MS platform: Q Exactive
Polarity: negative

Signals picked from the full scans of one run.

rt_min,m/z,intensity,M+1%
9.74,193.036,2.8e5,-
9.74,318.052,2.5e5,-
9.74,142.051,2.1e5,-
9.74,157.051,2.0e5,-
9.74,315.082,1.8e5,4
9.74,688.215,1.7e5,25
9.74,659.234,1.1e5,-
9.74,265.021,1.1e5,-
9.74,277.145,9.7e4,-
9.74,370.060,9.1e4,-
9.74,340.061,7.9e4,-
9.74,353.037,6.7e4,-
9.74,481.085,6.5e4,-
9.74,393.039,6.1e4,-
9.76,280.036,1.6e5,-
9.76,377.043,9.4e4,9
9.76,122.985,4.7e5,-
9.76,242.080,3.8e5,-
9.76,175.050,3.6e5,-
9.76,168.029,2.9e5,-
9.76,218.036,2.8e5,-
9.76,113.036,2.2e5,-
9.76,199.171,1.6e5,-
9.76,228.065,1.4e5,-
9.76,265.057,1.3e5,-
9.76,247.094,1.1e5,-
9.79,103.004,3.1e5,-
9.79,146.093,2.6e5,-
9.79,95.962,2.0e5,-
9.79,175.075,1.6e5,-
9.79,189.004,1.6e5,-
9.79,320.052,1.5e5,-
9.79,261.062,1.3e5,-
9.79,123.902,1.1e5,-
9.79,225.065,9.2e4,-
9.79,427.126,7.3e4,-
9.79,320.063,7.2e4,-
9.79,344.980,7.1e4,-
9.79,233.155,6.9e4,-
9.79,345.065,6.4e4,-
9.79,244.986,5.5e4,-
9.80,489.070,1.4e5,-
9.81,167.036,1.6e5,-
9.81,372.039,1.5e5,-
9.81,96.978,1.4e5,-
9.81,129.056,1.3e5,-
9.81,137.025,1.2e5,-
9.81,409.100,1.2e5,-
9.81,449.074,6.8e4,-
9.81,240.052,5.8e4,-
9.81,380.065,5.5e4,-
9.81,572.099,5.4e4,-
9.81,279.072,5.1e4,-
9.81,273.006,4.8e4,-
9.81,612.103,4.7e4,-
9.81,356.032,4.3e4,-
9.83,98.025,2.8e5,-
9.83,130.088,1.1e5,-
9.83,302.046,7.5e4,-
9.83,246.064,5.9e4,-
9.83,280.984,5.3e4,-
9.83,250.145,5.3e4,-
9.83,423.030,5.0e4,-
9.83,569.135,4.5e4,-
9.83,352.078,4.3e4,-
9.86,261.073,3.5e5,-
9.86,732.140,1.2e5,-
9.86,93.035,1.1e5,-
9.86,142.015,7.8e4,-
9.86,139.004,7.0e4,-
9.86,371.042,6.6e4,-
9.86,125.025,6.6e4,-
9.86,226.997,6.1e4,-
9.86,394.976,5.2e4,-
9.86,345.028,5.0e4,-
9.86,241.218,4.8e4,-
9.86,249.062,4.6e4,-
9.86,249.150,4.3e4,-
9.86,366.869,4.2e4,-
9.88,533.139,6.8e4,-
9.88,491.129,1.4e5,10
9.88,393.037,8.3e4,-
9.88,353.037,5.9e4,-
9.88,317.016,4.6e4,-
9.88,317.033,4.4e4,-
9.88,297.048,4.2e4,-
9.91,174.961,5.7e5,-
9.91,119.035,4.2e5,-
9.91,88.041,2.7e5,-
9.91,278.999,2.2e5,-
9.91,300.050,2.2e5,3
9.91,88.988,1.8e5,-
9.91,301.047,1.3e5,-
9.91,157.051,1.2e5,-
9.91,133.028,9.8e4,-
9.91,265.020,9.3e4,-
9.91,367.077,9.2e4,-
9.91,135.945,9.0e4,-
9.91,308.063,7.2e4,-
9.91,278.003,7.1e4,-
